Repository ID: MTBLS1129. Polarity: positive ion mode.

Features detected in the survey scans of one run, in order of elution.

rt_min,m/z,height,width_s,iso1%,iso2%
0.68,167.996,3.6e3,4,-,-
0.68,158.153,3.6e3,3,-,-
0.68,269.529,3.3e3,3,-,-
0.68,320.031,3.0e3,2,-,-
0.68,84.045,2.9e3,3,-,-
0.68,278.020,3.3e3,4,-,-
0.68,290.135,2.9e3,3,-,-
0.68,229.973,2.9e3,3,-,-
0.68,297.038,2.6e3,3,-,-
0.68,209.023,2.5e3,3,-,-
0.68,325.006,2.3e3,3,-,-
0.68,198.023,2.2e3,3,-,-
0.69,241.156,1.7e4,5,-,-
0.69,320.945,3.0e3,4,-,-
0.69,242.155,2.3e3,6,-,-
0.71,265.020,2.5e3,6,-,-
0.72,281.086,3.1e3,6,-,-
0.74,236.070,9.6e3,4,-,-
0.74,169.045,3.8e3,11,-,-
0.75,298.043,4.6e3,19,-,-
0.75,274.965,2.4e3,10,-,-
0.75,141.958,1.7e4,78,-,-
0.75,112.978,4.0e3,9,-,-
0.75,139.987,3.5e3,42,-,-
0.76,130.967,8.7e3,81,-,-
0.76,239.969,2.3e3,6,-,-
0.76,184.002,2.3e3,10,-,-
0.76,147.989,2.4e3,12,-,-
0.76,239.966,2.4e3,6,-,-
0.77,218.151,4.3e3,19,14,-
0.77,154.990,8.0e3,145,-,-
0.78,255.942,5.9e3,9,-,-
0.78,182.985,2.6e3,12,-,-
0.78,257.975,7.1e3,8,-,-
0.78,162.007,4.4e3,12,-,-
0.78,255.000,4.0e3,4,-,-
0.78,316.051,2.9e3,16,33,-
0.79,206.048,1.4e4,5,-,-
0.79,236.073,1.1e4,8,-,-
0.80,118.122,5.4e3,14,-,-
